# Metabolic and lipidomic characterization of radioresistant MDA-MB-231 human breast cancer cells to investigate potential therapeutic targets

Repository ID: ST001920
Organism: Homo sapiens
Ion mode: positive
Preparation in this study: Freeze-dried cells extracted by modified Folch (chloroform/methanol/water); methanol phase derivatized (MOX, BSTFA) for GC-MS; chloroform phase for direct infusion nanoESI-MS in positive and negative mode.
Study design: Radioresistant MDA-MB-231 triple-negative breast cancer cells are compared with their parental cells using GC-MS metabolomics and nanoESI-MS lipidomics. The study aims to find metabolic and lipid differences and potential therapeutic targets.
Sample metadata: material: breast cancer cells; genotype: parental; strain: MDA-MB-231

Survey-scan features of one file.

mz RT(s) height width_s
1009.3 37 3.4e4 7
1168.3 37 2.6e4 4
908.7 37 1.8e4 1
1034.1 37 1.8e4 7
626.7 37 1.8e4 11
622.5 37 1.6e4 3
794.9 37 1.6e4 3
783.6 38 2.6e4 2
1009.0 38 2.5e4 2
794.5 38 2.0e4 7
799.3 38 2.4e4 1
814.8 38 2.3e4 16
1056.9 38 1.7e4 2
795.8 38 2.3e4 7
735.6 38 2.1e4 6
944.1 38 1.9e4 11
1072.1 38 1.8e4 1
772.7 38 2.3e4 10
824.9 38 2.2e4 4
533.2 38 1.9e4 6
764.3 38 1.7e4 3
986.7 38 1.6e4 3
986.3 38 2.9e4 3
718.5 38 2.6e4 6
579.2 38 2.5e4 3
825.3 38 2.1e4 9
835.5 38 1.9e4 5
748.4 38 1.8e4 1
1043.4 38 1.8e4 6
816.7 38 2.8e4 2
768.5 38 2.5e4 4
776.4 38 2.0e4 3
614.6 38 1.9e4 9
796.4 38 1.9e4 1
608.3 38 1.8e4 4
522.3 38 1.7e4 8
772.3 38 1.6e4 2
805.7 38 1.6e4 2
762.4 38 3.2e4 9
706.8 38 2.2e4 4
742.5 38 1.8e4 3
828.7 38 1.7e4 4
598.6 38 1.7e4 10
565.0 38 1.6e4 8
578.7 38 3.2e4 19
808.6 38 3.0e4 8
811.5 38 2.6e4 6
805.2 38 2.4e4 2
782.2 38 1.9e4 2
537.0 38 1.8e4 6
533.2 38 1.8e4 3
833.1 39 2.4e4 10
1035.8 39 2.4e4 4
943.8 39 2.2e4 4
744.4 39 2.0e4 4
775.5 39 1.9e4 1
806.5 39 1.7e4 9
762.8 39 2.3e4 2
783.3 39 2.3e4 3
747.5 39 2.3e4 11
832.8 39 2.2e4 2
772.7 39 2.1e4 6
773.8 39 2.1e4 14
627.2 39 2.0e4 7
748.5 39 1.9e4 10
841.3 39 1.7e4 3
704.2 39 1.6e4 5
508.7 39 2.6e4 6
684.1 39 2.4e4 5
812.4 39 2.3e4 3
769.5 39 1.9e4 2
835.1 39 1.9e4 2
600.0 39 1.7e4 3
590.7 39 1.6e4 6
1071.8 39 1.6e4 7
798.6 39 2.2e4 7
744.5 39 2.2e4 6
832.0 39 2.0e4 3
622.9 39 1.6e4 4
606.8 39 1.6e4 11
759.7 39 3.1e4 3
810.6 39 2.1e4 9
813.5 39 2.1e4 6
600.6 39 2.0e4 2
777.0 39 1.8e4 2
535.1 39 1.8e4 4
986.3 39 1.7e4 6
687.2 39 1.7e4 7
706.5 39 2.6e4 8
823.1 39 2.1e4 5
757.4 39 1.7e4 1
795.6 39 1.6e4 1
808.5 39 3.1e4 5
817.0 39 2.8e4 11
774.9 39 2.4e4 7
615.1 39 2.0e4 3
791.5 39 1.8e4 4
797.2 39 1.8e4 2
1070.2 39 1.7e4 2
624.6 39 1.6e4 3
